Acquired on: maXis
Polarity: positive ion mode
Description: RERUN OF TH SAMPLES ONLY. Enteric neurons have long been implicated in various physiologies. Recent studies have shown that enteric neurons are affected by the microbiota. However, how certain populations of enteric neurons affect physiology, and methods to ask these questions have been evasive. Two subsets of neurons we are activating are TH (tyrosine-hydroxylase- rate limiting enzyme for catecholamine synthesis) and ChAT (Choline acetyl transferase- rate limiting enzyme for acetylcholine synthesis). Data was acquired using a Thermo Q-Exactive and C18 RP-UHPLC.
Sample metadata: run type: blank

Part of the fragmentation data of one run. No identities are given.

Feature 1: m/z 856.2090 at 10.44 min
73.047 = 6%
167.054 = 5%
223.062 = 17%
224.061 = 6%
225.058 = 8%
281.050 = 6%
285.008 = 11%
286.008 = 7%
287.004 = 9%
297.080 = 5%
299.060 = 20%
300.061 = 14%
301.058 = 15%
302.058 = 6%
343.011 = 5%
355.067 = 42%
356.067 = 37%
357.065 = 50%
358.065 = 21%
359.026 = 15%
359.064 = 9%
360.025 = 12%
361.024 = 18%
362.025 = 6%
371.099 = 12%
372.097 = 13%
373.095 = 21%
374.093 = 8%
375.088 = 5%
429.085 = 7%
430.086 = 9%
431.082 = 14%
432.083 = 7%
446.115 = 6%
447.113 = 6%
856.199 = 100%

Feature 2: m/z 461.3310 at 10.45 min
121.011 = 38%
122.012 = 13%
123.008 = 27%
137.006 = 35%
138.006 = 24%
139.004 = 16%
149.041 = 9%
153.002 = 61%
154.003 = 23%
154.999 = 15%
155.018 = 26%
156.018 = 14%
156.997 = 9%
157.015 = 9%
171.012 = 82%
172.013 = 38%
173.011 = 33%
193.015 = 17%
207.028 = 21%
209.011 = 12%
211.023 = 42%
212.025 = 10%
223.059 = 27%
224.059 = 9%
225.041 = 100%
226.044 = 28%
227.020 = 80%
228.020 = 21%
281.049 = 20%
282.049 = 9%
283.027 = 7%
299.061 = 35%
422.436 = 8%
458.350 = 9%
459.291 = 12%
459.337 = 15%

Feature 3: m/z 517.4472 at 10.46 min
121.012 = 43%
137.007 = 50%
138.007 = 6%
139.022 = 5%
153.002 = 59%
154.002 = 10%
155.017 = 26%
171.012 = 100%
172.014 = 6%
173.011 = 5%
189.023 = 4%
205.105 = 7%
223.116 = 36%
224.115 = 7%
225.042 = 6%
239.110 = 23%
240.110 = 5%
299.061 = 7%
391.302 = 24%
392.305 = 8%
457.387 = 7%
475.394 = 47%
476.399 = 23%
477.397 = 7%
494.369 = 7%
515.386 = 20%

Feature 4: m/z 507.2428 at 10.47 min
123.117 = 5%
124.085 = 6%
137.006 = 5%
137.094 = 6%
137.128 = 6%
153.006 = 6%
167.054 = 9%
179.067 = 6%
185.153 = 12%
215.051 = 12%
245.060 = 21%
252.152 = 6%
253.104 = 7%
254.244 = 12%
268.265 = 9%
275.070 = 10%
281.291 = 7%
282.275 = 7%
327.174 = 35%
328.180 = 6%
335.176 = 6%
357.178 = 9%
387.199 = 13%
417.207 = 31%
447.218 = 24%
448.216 = 7%
477.229 = 31%
478.231 = 7%
481.509 = 7%
486.383 = 7%
487.387 = 7%
487.880 = 12%
504.430 = 9%
505.332 = 17%
505.422 = 9%
507.237 = 100%

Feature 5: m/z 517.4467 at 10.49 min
121.012 = 42%
122.013 = 7%
137.007 = 42%
138.007 = 5%
139.004 = 5%
139.020 = 4%
153.002 = 47%
155.018 = 31%
171.012 = 100%
172.012 = 12%
173.016 = 5%
189.023 = 4%
205.105 = 10%
221.100 = 7%
223.060 = 4%
223.116 = 31%
224.116 = 9%
225.040 = 10%
239.110 = 21%
240.110 = 6%
281.047 = 4%
299.060 = 9%
391.300 = 32%
392.304 = 13%
431.825 = 5%
457.382 = 7%
475.394 = 62%
476.397 = 17%
477.395 = 7%
494.367 = 8%
494.872 = 5%
515.384 = 28%

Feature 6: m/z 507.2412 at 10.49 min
122.014 = 5%
124.086 = 5%
150.098 = 6%
153.000 = 5%
155.141 = 8%
167.055 = 7%
171.013 = 14%
185.150 = 5%
215.049 = 10%
245.061 = 14%
252.148 = 5%
254.245 = 9%
271.266 = 6%
275.071 = 12%
277.135 = 5%
282.279 = 10%
327.174 = 53%
328.177 = 8%
357.185 = 8%
387.197 = 15%
417.209 = 28%
447.215 = 45%
448.217 = 12%
449.230 = 5%
477.221 = 29%
478.232 = 10%
486.379 = 9%
486.874 = 5%
487.380 = 14%
504.420 = 17%
505.227 = 5%
505.270 = 8%
505.325 = 14%
505.420 = 10%
505.469 = 6%
507.239 = 100%

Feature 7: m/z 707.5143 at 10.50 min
109.101 = 5%
111.115 = 12%
123.079 = 5%
124.082 = 5%
125.131 = 13%
133.100 = 11%
135.116 = 19%
137.130 = 5%
147.119 = 6%
161.095 = 4%
163.145 = 5%
171.012 = 10%
173.129 = 7%
175.147 = 4%
177.161 = 22%
189.161 = 8%
205.195 = 5%
257.225 = 23%
258.225 = 9%
259.240 = 100%
260.243 = 22%
355.071 = 4%
401.267 = 6%
403.284 = 17%
404.287 = 12%
408.299 = 4%
455.296 = 5%
495.263 = 6%
511.322 = 8%
511.357 = 6%
539.382 = 4%
689.517 = 5%
704.497 = 6%
704.579 = 4%
705.495 = 19%

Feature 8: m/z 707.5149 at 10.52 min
109.098 = 6%
111.117 = 10%
112.119 = 4%
124.085 = 6%
125.130 = 6%
133.100 = 14%
135.113 = 21%
147.115 = 5%
149.131 = 6%
161.133 = 4%
162.131 = 4%
163.150 = 8%
171.011 = 5%
173.130 = 5%
175.146 = 8%
177.161 = 27%
187.148 = 10%
189.163 = 13%
203.176 = 5%
205.081 = 4%
215.176 = 6%
255.209 = 4%
257.224 = 32%
258.232 = 14%
259.239 = 100%
260.243 = 26%
357.062 = 6%
379.225 = 4%
403.280 = 23%
404.282 = 9%
405.292 = 16%
455.294 = 9%
525.337 = 6%
567.383 = 5%
689.496 = 4%
705.490 = 31%

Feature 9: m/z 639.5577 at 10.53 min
118.997 = 4%
121.012 = 5%
137.007 = 44%
153.003 = 41%
155.017 = 26%
156.015 = 5%
171.012 = 100%
172.015 = 9%
173.009 = 4%
175.146 = 5%
194.995 = 6%
207.081 = 5%
211.077 = 5%
221.112 = 4%
228.999 = 6%
237.079 = 4%
337.221 = 5%
371.277 = 4%
389.285 = 16%
391.303 = 22%
392.303 = 5%
405.283 = 9%
407.296 = 49%
408.300 = 12%
409.302 = 6%
601.484 = 7%
602.488 = 7%
637.411 = 8%
637.454 = 12%

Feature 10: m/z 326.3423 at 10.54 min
74.060 = 4%
116.971 = 1%
123.079 = 2%
132.995 = 1%
133.099 = 1%
133.975 = 1%
137.008 = 1%
142.998 = 1%
146.004 = 1%
152.997 = 2%
155.015 = 1%
157.012 = 1%
167.033 = 1%
171.011 = 3%
186.219 = 3%
193.082 = 1%
202.857 = 1%
220.863 = 1%
228.893 = 1%
234.972 = 1%
238.877 = 2%
248.990 = 2%
250.975 = 2%
253.903 = 1%
261.890 = 1%
263.005 = 1%
277.020 = 2%
279.019 = 1%
284.190 = 1%
284.290 = 1%
284.329 = 5%
285.328 = 1%
320.076 = 1%
322.077 = 1%
324.319 = 1%
326.338 = 100%

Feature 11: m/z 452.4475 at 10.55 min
121.012 = 7%
137.009 = 9%
153.002 = 13%
166.120 = 5%
171.012 = 19%
184.130 = 5%
282.313 = 100%
283.316 = 18%

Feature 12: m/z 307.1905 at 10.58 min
81.069 = 5%
83.084 = 10%
97.064 = 5%
107.083 = 4%
109.064 = 4%
115.961 = 4%
116.969 = 7%
121.101 = 7%
130.997 = 7%
137.005 = 8%
140.998 = 7%
152.999 = 4%
155.016 = 4%
157.014 = 5%
171.012 = 16%
197.012 = 4%
215.048 = 4%
220.933 = 5%
224.958 = 4%
234.977 = 5%
235.975 = 4%
239.108 = 4%
248.988 = 12%
249.105 = 4%
249.996 = 6%
250.984 = 5%
252.983 = 5%
264.986 = 9%
267.007 = 4%
275.073 = 4%
277.024 = 6%
284.193 = 4%
302.063 = 4%
305.153 = 100%

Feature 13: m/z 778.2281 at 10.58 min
91.057 = 7%
223.061 = 17%
224.063 = 7%
225.042 = 11%
243.061 = 5%
281.048 = 11%
282.054 = 7%
285.005 = 19%
297.080 = 9%
298.077 = 5%
299.059 = 41%
300.059 = 15%
301.056 = 5%
341.014 = 8%
355.065 = 100%
356.068 = 31%
357.063 = 20%
358.057 = 6%
359.029 = 26%
360.022 = 9%
361.025 = 10%
371.098 = 29%
372.097 = 10%
373.083 = 7%
429.086 = 20%
430.085 = 9%
431.083 = 6%
445.117 = 8%
775.440 = 4%
775.495 = 6%
775.581 = 6%
776.571 = 4%

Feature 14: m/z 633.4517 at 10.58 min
95.087 = 9%
109.100 = 19%
111.079 = 5%
123.040 = 7%
125.092 = 12%
139.073 = 12%
149.131 = 26%
151.146 = 20%
153.093 = 7%
163.144 = 5%
167.142 = 17%
168.143 = 6%
195.135 = 52%
196.992 = 6%
228.994 = 6%
270.989 = 5%
274.989 = 6%
280.263 = 9%
281.097 = 7%
308.254 = 7%
356.063 = 7%
357.066 = 7%
359.183 = 5%
389.271 = 6%
573.511 = 5%
630.371 = 12%
630.430 = 7%
630.545 = 40%
631.447 = 18%
631.485 = 19%
631.540 = 17%
633.446 = 100%

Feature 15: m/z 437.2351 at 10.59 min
83.085 = 4%
109.065 = 3%
124.085 = 8%
137.129 = 3%
181.084 = 4%
193.080 = 3%
199.988 = 4%
203.103 = 3%
228.995 = 4%
230.996 = 3%
234.969 = 3%
267.082 = 3%
377.180 = 3%
435.215 = 21%
435.277 = 4%
437.232 = 100%

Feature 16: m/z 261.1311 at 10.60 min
95.083 = 6%
115.967 = 5%
116.052 = 9%
124.089 = 6%
228.894 = 14%
259.112 = 8%
261.128 = 100%

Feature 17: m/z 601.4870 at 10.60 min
124.086 = 9%
164.984 = 10%
177.125 = 19%
178.998 = 39%
180.000 = 7%
180.980 = 16%
194.994 = 37%
195.993 = 9%
196.972 = 16%
197.009 = 43%
198.007 = 7%
198.988 = 24%
207.099 = 13%
210.990 = 16%
213.003 = 41%
214.005 = 12%
214.983 = 32%
217.120 = 6%
228.999 = 50%
230.001 = 6%
230.995 = 11%
232.994 = 13%
247.011 = 20%
248.010 = 5%
249.075 = 12%
263.161 = 18%
265.073 = 7%
267.089 = 14%
281.103 = 21%
283.083 = 12%
531.349 = 9%
578.463 = 6%
578.961 = 7%
579.467 = 6%
599.525 = 16%
601.479 = 100%

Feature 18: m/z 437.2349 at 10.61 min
85.027 = 3%
109.101 = 3%
124.089 = 7%
178.045 = 3%
213.005 = 3%
214.006 = 3%
230.001 = 5%
251.090 = 4%
255.121 = 3%
363.171 = 3%
375.192 = 4%
421.181 = 3%
435.181 = 5%
435.219 = 10%
435.268 = 4%
435.305 = 3%
437.232 = 100%

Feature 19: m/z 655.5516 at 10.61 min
97.101 = 5%
109.102 = 6%
121.015 = 5%
123.040 = 5%
123.117 = 6%
124.086 = 8%
137.008 = 34%
149.130 = 5%
153.002 = 42%
154.002 = 5%
155.016 = 28%
156.015 = 5%
171.012 = 100%
172.012 = 19%
173.010 = 13%
207.096 = 6%
323.238 = 24%
324.240 = 9%
325.251 = 18%
326.253 = 5%
389.287 = 12%
407.298 = 77%
408.298 = 34%
409.296 = 14%
460.293 = 18%
461.289 = 9%
607.312 = 7%
635.517 = 24%
636.519 = 17%
637.532 = 30%
638.534 = 21%
639.535 = 12%
653.359 = 14%
653.424 = 8%
653.529 = 34%
655.556 = 73%

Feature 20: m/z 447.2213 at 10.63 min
69.069 = 3%
123.079 = 4%
125.135 = 4%
133.048 = 4%
149.042 = 15%
151.022 = 6%
153.002 = 4%
155.016 = 3%
155.143 = 6%
167.052 = 8%
169.049 = 3%
185.151 = 17%
215.050 = 5%
245.061 = 21%
247.068 = 3%
275.072 = 3%
297.161 = 7%
327.174 = 68%
328.177 = 9%
341.021 = 4%
343.005 = 3%
357.187 = 16%
359.026 = 4%
387.193 = 43%
388.200 = 10%
417.205 = 47%
418.208 = 6%
444.335 = 5%
444.418 = 4%
445.186 = 4%
445.265 = 4%
445.323 = 7%
445.419 = 3%
447.216 = 100%

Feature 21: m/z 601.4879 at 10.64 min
124.085 = 16%
164.985 = 24%
177.126 = 27%
178.999 = 68%
180.000 = 17%
180.978 = 29%
194.994 = 65%
195.995 = 19%
196.976 = 21%
197.011 = 83%
198.988 = 24%
207.099 = 24%
210.988 = 46%
213.004 = 76%
214.004 = 16%
214.984 = 45%
216.985 = 12%
229.000 = 100%
230.000 = 27%
231.004 = 23%
232.993 = 33%
247.010 = 58%
248.013 = 17%
249.004 = 11%
249.074 = 20%
263.161 = 16%
267.087 = 49%
268.085 = 11%
281.104 = 33%
283.083 = 22%
349.197 = 11%
435.280 = 24%
531.352 = 18%
559.341 = 11%
598.519 = 16%
599.531 = 16%

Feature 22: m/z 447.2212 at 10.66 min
99.077 = 4%
123.082 = 4%
149.042 = 7%
151.025 = 4%
155.141 = 6%
167.053 = 15%
169.038 = 5%
185.151 = 15%
215.053 = 8%
216.055 = 4%
245.063 = 10%
275.070 = 11%
327.175 = 100%
328.175 = 11%
357.187 = 22%
358.185 = 7%
359.022 = 6%
387.196 = 36%
388.199 = 6%
417.204 = 45%
418.207 = 11%
444.410 = 5%
445.222 = 5%
445.323 = 8%
445.362 = 4%
447.216 = 92%

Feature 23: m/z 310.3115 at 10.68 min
74.059 = 39%
83.085 = 100%
93.069 = 62%
97.065 = 43%
97.099 = 36%
118.976 = 57%
122.993 = 78%
135.115 = 60%
138.986 = 100%
144.991 = 34%
149.054 = 43%
149.131 = 49%
152.999 = 57%
155.012 = 43%
156.997 = 52%
171.011 = 56%
172.020 = 35%
181.088 = 35%
195.100 = 35%
214.989 = 51%
230.137 = 35%
231.000 = 38%
237.108 = 36%
250.948 = 35%
251.091 = 52%
251.120 = 47%
253.097 = 39%
253.130 = 38%
276.198 = 49%

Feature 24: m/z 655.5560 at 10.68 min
95.085 = 6%
107.085 = 7%
109.100 = 7%
123.040 = 5%
123.115 = 5%
137.008 = 23%
153.001 = 47%
153.999 = 4%
155.017 = 27%
171.012 = 74%
172.013 = 19%
173.007 = 17%
323.235 = 26%
324.241 = 9%
325.250 = 12%
389.285 = 30%
391.189 = 5%
391.298 = 5%
407.297 = 63%
408.307 = 9%
409.298 = 5%
599.530 = 16%
607.308 = 5%
611.444 = 5%
619.515 = 5%
635.518 = 25%
636.515 = 11%
637.527 = 34%
638.536 = 26%
639.541 = 7%
652.376 = 5%
652.521 = 5%
653.353 = 28%
653.417 = 14%
653.525 = 23%
655.555 = 100%

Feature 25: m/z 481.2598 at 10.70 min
85.064 = 2%
107.087 = 2%
109.099 = 4%
119.953 = 3%
123.041 = 6%
133.085 = 2%
139.006 = 4%
155.999 = 3%
167.055 = 4%
171.011 = 5%
173.009 = 8%
177.083 = 3%
179.065 = 3%
185.028 = 4%
211.025 = 2%
226.118 = 3%
235.129 = 2%
237.101 = 4%
249.111 = 3%
277.142 = 2%
328.183 = 7%
329.170 = 3%
351.173 = 3%
353.180 = 4%
418.208 = 4%
436.453 = 3%
437.449 = 4%
449.221 = 3%
478.227 = 13%
478.461 = 5%
479.190 = 4%
479.242 = 13%
481.255 = 100%

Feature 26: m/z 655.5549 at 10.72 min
83.083 = 8%
109.099 = 8%
137.007 = 24%
138.008 = 5%
151.144 = 5%
153.001 = 48%
154.001 = 8%
155.017 = 39%
157.012 = 6%
171.012 = 95%
172.012 = 6%
173.010 = 7%
265.261 = 6%
323.149 = 5%
323.233 = 29%
324.239 = 5%
325.254 = 9%
371.275 = 7%
389.281 = 16%
390.282 = 6%
391.300 = 15%
407.296 = 81%
408.301 = 18%
409.299 = 10%
599.534 = 12%
635.521 = 12%
636.518 = 16%
637.531 = 30%
638.530 = 19%
639.541 = 9%
652.460 = 5%
652.497 = 5%
652.539 = 5%
653.361 = 24%
653.521 = 19%
655.555 = 100%

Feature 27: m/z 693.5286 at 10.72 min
124.085 = 2%
171.010 = 4%
254.960 = 3%
268.974 = 3%
305.244 = 2%
677.516 = 2%
677.557 = 3%
690.501 = 4%
690.612 = 2%
690.985 = 3%
691.311 = 2%
691.376 = 3%
691.501 = 27%
693.521 = 100%

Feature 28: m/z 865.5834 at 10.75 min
183.060 = 14%
211.092 = 13%
214.130 = 12%
272.133 = 17%
273.142 = 4%
285.144 = 10%
286.150 = 15%
287.122 = 6%
315.153 = 7%
316.162 = 24%
329.171 = 30%
331.145 = 11%
345.166 = 16%
373.194 = 36%
374.199 = 12%
389.188 = 6%
431.201 = 6%
432.202 = 5%
445.212 = 7%
446.223 = 100%
447.223 = 26%
448.230 = 8%
566.275 = 4%
606.317 = 4%
608.325 = 72%
609.328 = 29%
610.330 = 6%
625.325 = 25%
626.326 = 7%
687.482 = 6%
865.576 = 19%

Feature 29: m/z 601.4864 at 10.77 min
123.040 = 10%
164.984 = 14%
177.126 = 18%
178.999 = 28%
180.978 = 12%
182.992 = 6%
194.993 = 27%
195.992 = 6%
197.009 = 46%
198.009 = 9%
198.989 = 22%
207.100 = 15%
210.987 = 14%
213.002 = 35%
214.004 = 7%
214.985 = 24%
215.982 = 7%
228.999 = 53%
230.000 = 13%
231.013 = 12%
232.997 = 7%
247.009 = 20%
248.010 = 7%
263.164 = 11%
267.088 = 14%
281.102 = 14%
282.104 = 8%
283.081 = 10%
435.275 = 6%
531.353 = 12%
549.361 = 8%
578.465 = 8%
579.464 = 8%
599.466 = 14%
599.528 = 88%
601.478 = 100%

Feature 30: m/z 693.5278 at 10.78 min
115.961 = 2%
171.013 = 2%
181.081 = 2%
237.109 = 2%
252.983 = 2%
256.972 = 3%
305.245 = 2%
341.065 = 2%
690.489 = 4%
691.303 = 2%
691.348 = 3%
691.506 = 15%
693.519 = 100%

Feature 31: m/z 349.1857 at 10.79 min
137.007 = 24%
142.996 = 25%
185.044 = 18%
234.976 = 17%
248.987 = 19%
260.974 = 21%
263.155 = 22%
289.136 = 19%
291.121 = 28%
291.149 = 55%
292.154 = 24%
293.134 = 42%
295.023 = 18%
347.173 = 100%

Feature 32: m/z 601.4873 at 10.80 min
124.086 = 9%
164.982 = 14%
165.985 = 8%
171.012 = 8%
177.125 = 18%
179.000 = 31%
179.999 = 8%
180.979 = 22%
194.994 = 27%
195.995 = 12%
196.975 = 11%
197.009 = 39%
198.010 = 8%
198.990 = 20%
207.100 = 12%
210.988 = 25%
213.005 = 48%
214.006 = 6%
214.983 = 19%
228.999 = 55%
229.999 = 15%
231.001 = 8%
232.992 = 10%
247.009 = 24%
263.161 = 16%
267.086 = 17%
281.102 = 20%
283.086 = 11%
435.272 = 7%
436.278 = 8%
531.353 = 14%
578.459 = 7%
578.960 = 10%
599.341 = 7%
599.452 = 9%
599.530 = 100%

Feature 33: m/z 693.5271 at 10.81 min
124.085 = 2%
252.982 = 2%
270.988 = 3%
609.335 = 3%
649.417 = 2%
677.591 = 2%
678.545 = 2%
690.980 = 3%
691.498 = 23%
693.518 = 100%

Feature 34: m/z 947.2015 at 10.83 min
171.011 = 6%
223.116 = 11%
239.106 = 7%
355.063 = 6%
359.023 = 5%
391.300 = 11%
429.086 = 5%
457.380 = 7%
475.393 = 100%
476.395 = 26%
477.396 = 6%
601.479 = 10%
602.482 = 4%
769.663 = 7%
770.663 = 6%
945.183 = 67%

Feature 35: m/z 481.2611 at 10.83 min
121.061 = 2%
123.037 = 5%
124.085 = 4%
137.006 = 3%
137.061 = 3%
139.005 = 4%
152.999 = 3%
155.001 = 3%
167.050 = 3%
173.008 = 3%
180.103 = 2%
207.035 = 5%
209.078 = 2%
211.092 = 3%
223.057 = 6%
225.040 = 7%
237.108 = 3%
251.124 = 3%
293.135 = 2%
309.126 = 3%
309.166 = 3%
328.177 = 6%
329.173 = 3%
351.170 = 3%
358.195 = 3%
379.203 = 2%
388.202 = 2%
418.209 = 5%
448.222 = 4%
478.222 = 10%
478.277 = 3%
478.389 = 3%
478.428 = 2%
479.232 = 17%
481.254 = 100%

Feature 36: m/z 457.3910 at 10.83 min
118.996 = 7%
121.012 = 53%
122.012 = 7%
137.007 = 68%
138.006 = 6%
153.001 = 57%
154.002 = 9%
155.017 = 30%
156.018 = 9%
156.996 = 7%
171.012 = 100%
172.012 = 17%
173.009 = 10%
189.022 = 5%
223.116 = 6%
239.109 = 6%
391.298 = 6%

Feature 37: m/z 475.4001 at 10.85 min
121.012 = 45%
122.012 = 5%
137.006 = 57%
138.006 = 5%
139.016 = 6%
153.001 = 60%
154.000 = 9%
155.016 = 39%
156.017 = 4%
171.011 = 100%
172.013 = 11%
173.009 = 8%
185.150 = 6%
207.029 = 7%
221.101 = 6%
223.060 = 8%
223.116 = 16%
225.040 = 22%
239.109 = 11%
245.062 = 6%
297.028 = 4%
315.038 = 4%
327.172 = 21%
387.191 = 7%
391.302 = 15%
392.301 = 7%
417.204 = 18%
447.214 = 15%
473.339 = 13%

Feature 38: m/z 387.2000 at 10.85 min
83.085 = 7%
155.141 = 4%
167.053 = 6%
185.149 = 6%
207.033 = 5%
215.052 = 7%
223.062 = 7%
225.039 = 9%
297.164 = 4%
324.321 = 10%
327.173 = 100%
328.179 = 21%
357.185 = 19%
385.257 = 4%
385.288 = 5%

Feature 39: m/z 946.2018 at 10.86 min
137.005 = 6%
147.064 = 5%
149.042 = 12%
153.002 = 7%
167.051 = 14%
171.014 = 14%
221.082 = 24%
223.115 = 17%
225.039 = 25%
239.091 = 31%
281.046 = 8%
285.004 = 9%
295.105 = 7%
299.057 = 29%
300.060 = 5%
301.050 = 5%
341.015 = 8%
355.064 = 63%
356.064 = 22%
357.066 = 8%
359.024 = 27%
360.024 = 6%
391.300 = 16%
392.304 = 6%
415.029 = 5%
418.988 = 6%
429.080 = 59%
430.086 = 17%
431.073 = 7%
457.383 = 8%
475.393 = 100%
476.398 = 33%
477.395 = 6%
503.104 = 5%
541.111 = 6%
769.660 = 10%

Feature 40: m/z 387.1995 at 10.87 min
83.085 = 5%
155.141 = 5%
167.056 = 8%
171.012 = 5%
185.037 = 4%
185.152 = 16%
207.026 = 4%
223.058 = 5%
225.040 = 17%
296.333 = 5%
297.165 = 4%
299.058 = 5%
324.323 = 10%
327.174 = 100%
328.179 = 13%
357.182 = 19%
385.283 = 7%
387.194 = 56%
